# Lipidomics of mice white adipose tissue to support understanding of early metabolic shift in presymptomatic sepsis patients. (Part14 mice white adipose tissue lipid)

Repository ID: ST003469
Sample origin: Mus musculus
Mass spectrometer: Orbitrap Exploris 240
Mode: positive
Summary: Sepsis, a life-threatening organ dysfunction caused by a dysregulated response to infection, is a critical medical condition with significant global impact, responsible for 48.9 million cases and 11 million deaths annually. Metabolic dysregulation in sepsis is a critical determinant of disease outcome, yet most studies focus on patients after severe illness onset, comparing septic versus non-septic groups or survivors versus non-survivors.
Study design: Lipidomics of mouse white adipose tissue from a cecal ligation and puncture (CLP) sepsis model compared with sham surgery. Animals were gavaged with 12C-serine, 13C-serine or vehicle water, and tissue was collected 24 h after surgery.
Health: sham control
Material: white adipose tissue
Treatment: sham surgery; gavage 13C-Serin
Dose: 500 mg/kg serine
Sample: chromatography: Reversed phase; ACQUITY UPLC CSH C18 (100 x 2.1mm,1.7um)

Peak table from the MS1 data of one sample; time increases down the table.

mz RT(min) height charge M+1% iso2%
880.679 13.99 1.5e6 1 44 -
784.645 13.99 1.4e6 - - -
670.578 13.99 1.4e6 - - -
355.285 13.99 1.1e6 - - -
649.559 13.99 9.9e5 - - -
327.253 13.99 7.6e5 - - -
702.603 14.00 4.5e6 1 37 16
1082.373 14.00 3.1e6 1 107 68
929.678 14.00 2.5e6 1 72 23
1081.361 14.00 2.0e6 - - -
240.269 14.00 1.8e6 - - -
818.226 14.00 1.6e6 1 71 62
716.619 14.00 1.4e6 - - -
998.289 14.00 9.9e5 - - -
828.650 14.00 9.0e5 - - -
764.639 14.00 8.5e5 - - -
645.486 14.01 5.1e6 1 47 18
1113.340 14.01 3.6e6 1 89 69
564.644 14.01 3.6e6 1 41 -
1112.339 14.01 3.2e6 - - -
770.630 14.01 1.8e6 1 61 -
703.526 14.01 1.7e6 1 38 -
607.529 14.01 1.5e6 - - -
1391.192 14.01 1.2e6 - - -
365.269 14.01 9.1e5 - - -
1447.256 14.01 7.5e5 - - -
646.577 14.02 5.6e6 1 46 -
744.614 14.02 5.6e6 - - -
389.305 14.02 2.0e6 - - -
814.684 14.02 1.7e6 1 63 -
1325.321 14.02 1.5e6 1 75 -
798.661 14.02 1.0e6 - - -
570.546 14.02 9.5e5 - - -
212.237 14.02 9.0e5 - - -
615.496 14.03 4.0e6 1 38 -
381.300 14.03 3.2e6 1 25 -
854.666 14.03 2.6e6 1 58 -
848.676 14.03 2.2e6 1 65 -
1205.240 14.03 2.2e6 1 76 44
631.470 14.03 1.6e6 - - -
800.679 14.03 1.5e6 - - -
830.664 14.03 1.3e6 - - -
634.541 14.03 1.1e6 - - -
904.739 14.03 7.9e5 - - -
709.513 14.03 7.8e5 - - -
651.534 14.03 7.6e5 - - -
1204.238 14.04 1.6e6 - - -
1450.131 14.06 1.8e6 1 69 -
1218.255 14.06 1.6e6 1 115 105
1140.733 14.06 1.6e6 1 65 -
710.666 14.06 1.2e6 1 64 -
1449.124 14.06 1.1e6 - - -
1067.644 14.06 8.0e5 1 88 -
831.696 14.07 2.5e6 1 54 26
1102.318 14.07 1.1e6 1 99 105
1285.273 14.07 8.4e5 - - -
850.690 14.07 8.1e5 - - -
593.598 14.08 2.8e6 1 43 -
681.543 14.08 2.0e6 1 50 -
666.687 14.08 1.6e6 1 45 -
654.567 14.08 1.4e6 1 54 -
594.524 14.08 1.3e6 1 62 -
745.617 14.09 3.1e6 - - -
711.554 14.09 2.9e6 1 46 -
749.571 14.09 1.4e6 - - -
880.739 14.09 1.1e6 - - -
657.485 14.10 5.7e6 1 39 -
824.676 14.10 4.8e6 1 59 -
692.619 14.10 4.7e6 1 46 -
753.599 14.10 3.7e6 - - -
678.603 14.10 2.6e6 1 46 -
829.634 14.10 2.2e6 - - -
653.549 14.10 9.4e5 - - -
680.480 14.11 5.8e6 - - -
379.284 14.11 4.9e6 1 26 -
648.592 14.11 4.6e6 1 57 17
463.451 14.11 4.0e6 1 38 -
652.624 14.11 3.1e6 1 46 -
782.631 14.11 3.0e6 1 66 -
240.269 14.11 2.7e6 - - -
1356.092 14.11 1.8e6 1 115 -
203.180 14.11 1.8e6 - - -
619.529 14.11 1.6e6 - - -
665.591 14.11 1.3e6 - - -
480.478 14.11 9.3e5 - - -
668.648 14.11 7.6e5 - - -
631.567 14.12 4.0e6 1 43 -
746.626 14.12 2.6e6 1 55 -
1172.305 14.13 6.7e6 1 113 -
773.641 14.13 6.0e6 - - -
1326.228 14.13 5.2e6 1 112 -
1134.254 14.13 4.6e6 1 102 108
1206.296 14.13 3.1e6 - - -
477.394 14.13 2.7e6 - - -
1468.121 14.13 1.7e6 1 83 -
733.506 14.13 1.6e6 - - -
733.727 14.13 1.3e6 - - -
569.514 14.13 1.3e6 - - -
1144.270 14.13 1.3e6 1 98 -
805.555 14.13 1.2e6 - - -
799.542 14.13 1.1e6 - - -
1159.287 14.13 7.9e5 - - -
1252.228 14.13 7.9e5 - - -
628.195 14.13 7.6e5 - - -
813.683 14.13 7.5e5 - - -
1207.296 14.14 3.8e6 1 93 80
802.695 14.14 3.1e6 - - -
203.086 14.14 2.5e6 - - -
1263.361 14.14 2.0e6 1 103 54
634.612 14.14 1.2e6 - - -
1160.285 14.14 1.1e6 - - -
1401.185 14.15 5.1e6 1 97 54
1190.312 14.15 2.2e6 - - -
586.540 14.15 2.1e6 1 34 -
1379.203 14.15 2.0e6 1 78 -
807.726 14.15 1.4e6 - - -
300.145 14.15 1.1e6 - - -
1073.307 14.15 8.8e5 - - -
818.719 14.15 7.5e5 - - -
495.477 14.16 5.9e6 1 34 -
1383.289 14.16 3.1e6 1 120 95
918.694 14.16 1.8e6 - - -
798.685 14.16 1.5e6 1 60 -
517.460 14.16 1.0e6 - - -
709.683 14.16 7.7e5 - - -
620.598 14.17 6.1e6 1 42 -
706.635 14.17 3.5e6 1 44 -
958.727 14.17 3.4e6 1 73 -
1226.302 14.17 2.8e6 1 57 41
1323.321 14.17 2.2e6 1 103 -
718.634 14.17 2.1e6 1 49 -
1224.301 14.17 2.0e6 1 111 -
723.697 14.17 2.0e6 1 38 -
690.603 14.17 1.9e6 1 44 -
704.618 14.17 1.9e6 1 54 -
1322.320 14.17 1.6e6 - - -
678.639 14.17 1.6e6 1 55 -
702.577 14.17 1.3e6 - - -
645.545 14.17 1.2e6 - - -
683.501 14.17 1.0e6 - - -
1204.236 14.17 9.7e5 1 82 -
1219.255 14.17 9.0e5 1 97 -
1183.205 14.17 7.5e5 - - -
680.583 14.19 7.0e6 1 53 -
667.528 14.19 3.1e6 1 42 -
660.590 14.19 3.0e6 1 48 -
1281.366 14.19 2.0e6 1 91 58
724.643 14.19 1.6e6 1 36 -
1280.363 14.19 1.4e6 - - -
888.304 14.19 1.0e6 1 82 -
685.537 14.19 1.0e6 - - -
1272.258 14.19 8.1e5 - - -
722.629 14.20 4.4e6 - - -
880.739 14.20 3.7e6 1 62 24
697.539 14.20 2.2e6 1 48 -
679.527 14.20 1.9e6 1 31 -
728.618 14.20 1.8e6 - - -
866.722 14.20 1.2e6 - - -
852.707 14.20 1.1e6 - - -
714.601 14.20 9.1e5 - - -
713.512 14.20 7.6e5 - - -
727.527 14.20 7.5e5 - - -
737.543 14.21 5.9e6 1 27 -
753.600 14.21 4.4e6 1 44 -
691.528 14.21 3.7e6 1 43 23
816.300 14.21 2.8e6 - - -
829.632 14.21 2.6e6 1 63 -
817.302 14.21 2.5e6 1 68 -
707.501 14.21 2.0e6 - - -
984.743 14.21 2.0e6 1 53 -
708.509 14.21 1.7e6 1 48 -
812.677 14.21 1.1e6 - - -
685.436 14.21 7.5e5 - - -
690.639 14.22 4.2e6 1 50 13
755.615 14.22 2.2e6 - - -
1140.732 14.22 1.8e6 1 69 -
711.554 14.22 1.7e6 1 54 -
672.629 14.22 1.4e6 1 61 -
712.622 14.22 1.2e6 - - -
761.570 14.22 1.2e6 - - -
1261.329 14.22 1.1e6 1 120 -
841.715 14.22 1.0e6 - - -
618.516 14.22 9.0e5 - - -
1322.396 14.23 6.6e6 1 107 -
1296.203 14.23 3.4e6 1 75 -
1335.392 14.23 3.1e6 - - -
612.556 14.23 3.0e6 1 48 -
1315.294 14.23 2.9e6 1 107 107
1294.164 14.23 2.6e6 1 128 -
749.570 14.23 2.5e6 1 55 -
1296.566 14.23 2.5e6 - - -
1294.566 14.23 1.9e6 - - -
359.028 14.23 1.4e6 - - -
617.512 14.23 1.3e6 - - -
1321.378 14.23 1.2e6 - - -
355.070 14.23 1.1e6 - - -
1067.644 14.23 1.1e6 1 94 -
299.062 14.23 1.0e6 - - -
765.544 14.23 7.8e5 - - -
818.663 14.24 4.7e6 1 57 14
842.721 14.24 1.1e6 - - -
779.616 14.25 1.4e6 1 49 -
659.501 14.26 6.4e6 1 45 14
664.587 14.26 4.5e6 1 50 -
870.696 14.26 2.9e6 1 60 19
830.725 14.26 2.4e6 1 59 -
621.542 14.26 2.3e6 1 52 -
1320.091 14.26 2.1e6 1 99 -
874.653 14.26 2.0e6 1 66 -
837.682 14.26 1.7e6 - - -
838.687 14.26 1.5e6 - - -
379.284 14.26 1.4e6 1 29 -
598.544 14.26 8.4e5 - - -
1376.117 14.27 2.8e6 1 86 -
782.630 14.27 1.8e6 - - -
1240.064 14.27 1.5e6 1 102 -
1296.094 14.28 3.8e6 1 87 35
341.305 14.28 1.4e6 - - -
810.683 14.28 1.4e6 - - -
439.379 14.28 1.2e6 - - -
1268.259 14.29 5.4e6 - - -
1216.065 14.29 4.6e6 1 85 31
800.677 14.29 4.4e6 1 67 -
786.659 14.29 4.3e6 1 49 -
779.558 14.29 3.4e6 1 52 20
635.501 14.29 2.7e6 1 38 -
850.674 14.29 2.2e6 1 72 -
597.545 14.29 1.7e6 - - -
761.640 14.29 1.4e6 - - -
313.274 14.29 1.3e6 - - -
856.739 14.29 1.1e6 - - -
712.645 14.29 9.0e5 - - -
687.514 14.29 8.7e5 - - -
788.677 14.31 5.8e6 1 58 -
647.459 14.31 5.7e6 1 40 11
700.588 14.31 3.4e6 1 54 -
1270.258 14.31 2.3e6 1 60 28
902.795 14.31 2.2e6 1 73 -
1112.341 14.31 1.1e6 - - -
629.565 14.31 9.5e5 1 38 -
1429.152 14.31 8.6e5 - - -
750.408 14.31 8.2e5 - - -
767.559 14.32 6.3e6 1 46 21
1056.275 14.32 5.9e6 1 102 105
894.695 14.32 5.3e6 1 60 23
624.557 14.32 2.0e6 1 34 -
1121.241 14.32 1.8e6 - - -
1113.339 14.32 1.5e6 - - -
1156.384 14.33 5.4e6 1 102 90
1155.381 14.33 3.9e6 - - -
1144.384 14.33 3.7e6 1 59 35
1142.383 14.33 3.2e6 1 98 -
738.605 14.33 1.4e6 1 65 -
1141.365 14.33 1.1e6 - - -
716.644 14.33 9.3e5 - - -
299.062 14.33 7.9e5 - - -
1135.287 14.34 3.0e6 1 84 76
629.513 14.34 1.0e6 - - -
1478.242 14.34 8.3e5 1 83 66
1131.295 14.35 6.6e6 1 89 71
650.572 14.35 6.1e6 1 44 -
1130.295 14.35 5.1e6 - - -
789.601 14.35 3.0e6 1 40 25
655.527 14.35 2.4e6 1 44 -
1187.358 14.35 2.2e6 1 107 81
1186.359 14.35 1.8e6 - - -
691.606 14.35 1.6e6 - - -
695.557 14.35 1.2e6 1 37 -
805.575 14.35 9.4e5 1 49 -
1280.304 14.35 8.2e5 - - -
744.590 14.36 2.2e6 1 50 -
767.615 14.36 1.9e6 - - -
840.707 14.36 1.2e6 - - -
1281.305 14.36 1.1e6 1 98 75
762.661 14.37 4.4e6 1 55 -
605.512 14.37 1.5e6 1 39 -
712.588 14.38 6.6e6 1 45 -
676.588 14.38 5.4e6 1 44 -
688.622 14.38 4.3e6 1 42 -
600.556 14.38 1.9e6 1 40 -
656.619 14.38 1.3e6 1 49 -
717.543 14.38 1.3e6 1 58 -
808.645 14.38 7.8e5 1 48 -
716.620 14.39 4.6e6 1 53 23
657.543 14.39 4.3e6 1 47 12
708.650 14.39 3.1e6 1 52 15
681.543 14.39 1.9e6 1 46 -
721.575 14.39 1.7e6 1 47 -
772.682 14.39 1.3e6 1 45 -
673.517 14.39 1.2e6 1 40 -
820.737 14.39 1.1e6 1 68 -
463.415 14.39 9.4e5 - - -
732.650 14.39 9.2e5 1 55 -
792.708 14.39 9.0e5 1 52 -
870.695 14.40 4.2e6 1 63 18
670.611 14.40 3.9e6 1 47 13
630.619 14.40 3.0e6 1 48 17
721.718 14.40 2.4e6 1 49 -
640.624 14.40 2.2e6 1 45 -
397.368 14.40 1.3e6 - - -
694.671 14.40 8.7e5 - - -
744.652 14.40 8.2e5 1 62 -
700.622 14.41 7.0e6 1 49 10
693.543 14.41 3.8e6 1 47 -
709.517 14.41 1.6e6 1 50 23
751.728 14.41 1.3e6 1 59 -
730.635 14.41 1.1e6 1 61 -
431.316 14.41 1.0e6 - - -
834.679 14.43 3.9e6 1 49 15
777.679 14.43 3.5e6 - - -
741.543 14.43 2.5e6 1 49 24
828.708 14.43 2.1e6 1 63 -
793.574 14.43 1.1e6 1 54 -
892.244 14.43 9.8e5 1 78 79
802.635 14.43 8.3e5 1 52 -
934.345 14.44 6.7e6 1 89 76
622.614 14.44 4.5e6 1 43 13
1266.261 14.44 4.2e6 1 114 -
777.602 14.44 2.3e6 1 60 -
604.603 14.44 1.8e6 1 44 -
644.595 14.44 1.5e6 1 47 -
656.583 14.44 1.1e6 1 43 -
804.666 14.44 1.1e6 - - -
877.757 14.44 8.6e5 1 66 -
652.624 14.45 6.7e6 1 44 11
764.676 14.45 6.1e6 1 56 17
634.613 14.45 4.3e6 1 46 10
1269.259 14.45 3.5e6 - - -
817.716 14.45 2.9e6 1 83 -
1206.293 14.45 2.7e6 1 106 103
729.543 14.45 2.5e6 1 51 23
852.648 14.45 1.4e6 1 58 -
1262.356 14.45 1.1e6 - - -
860.675 14.45 9.6e5 1 76 -
695.703 14.45 9.0e5 - - -
810.661 14.46 5.0e6 1 59 -
674.606 14.46 3.6e6 1 49 -
702.602 14.46 3.6e6 1 52 -
626.572 14.46 1.8e6 1 35 -
1263.356 14.46 1.7e6 1 77 57
737.647 14.46 1.5e6 - - -
815.617 14.46 1.4e6 - - -
906.259 14.46 1.3e6 1 83 84
299.062 14.46 8.2e5 - - -
1410.417 14.47 5.7e6 1 113 -
1056.276 14.47 4.0e6 1 97 90
1390.312 14.47 3.0e6 1 105 82
1371.297 14.47 2.5e6 - - -
1369.165 14.47 1.9e6 1 125 81
1368.165 14.47 1.4e6 - - -
796.646 14.47 1.4e6 1 58 -
707.560 14.47 1.2e6 1 42 -
1370.099 14.47 9.0e5 2 241 -
1395.399 14.47 8.6e5 - - -
1335.344 14.47 8.1e5 - - -
1396.411 14.48 4.5e6 1 131 -
1409.409 14.48 2.1e6 - - -
1369.604 14.48 1.9e6 1 116 -
1389.310 14.48 1.8e6 - - -
1372.601 14.48 1.1e6 - - -
683.559 14.49 6.9e6 1 46 12
699.532 14.49 1.6e6 1 50 -
654.595 14.49 1.4e6 1 18 -
830.717 14.49 1.3e6 1 52 -
548.504 14.49 9.5e5 - - -
423.383 14.49 9.5e5 1 32 -
812.668 14.49 8.9e5 - - -
489.431 14.49 7.5e5 - - -
734.666 14.50 3.9e6 1 50 10
720.650 14.50 2.0e6 1 51 -
802.670 14.50 1.4e6 1 47 -
908.711 14.50 1.2e6 1 55 26
714.604 14.51 6.3e6 1 47 -
719.559 14.51 2.3e6 1 50 19
670.610 14.51 1.3e6 1 44 -
735.533 14.51 9.4e5 - - -
852.706 14.51 9.1e5 - - -
866.723 14.51 8.9e5 1 58 -
706.633 14.52 1.9e6 1 50 -
858.696 14.52 1.2e6 1 60 -
826.692 14.52 1.2e6 - - -
613.570 14.52 1.2e6 - - -
669.543 14.52 1.0e6 1 52 -
742.634 14.52 7.9e5 - - -
614.573 14.53 8.3e5 - - -
803.617 14.54 3.1e6 1 57 20
854.723 14.54 2.1e6 1 60 29
819.591 14.54 1.2e6 1 71 -
1322.322 14.56 2.6e6 1 130 -
755.558 14.56 9.6e5 1 40 24
734.629 14.57 6.6e6 1 48 -
814.692 14.57 2.5e6 - - -
763.586 14.57 2.3e6 1 56 -
739.585 14.57 2.3e6 1 38 -
790.690 14.57 1.8e6 - - -
612.557 14.57 9.8e5 - - -
617.512 14.57 8.6e5 1 54 -
631.529 14.57 8.4e5 - - -
779.558 14.57 7.7e5 1 45 -
592.676 14.58 6.1e6 1 46 11
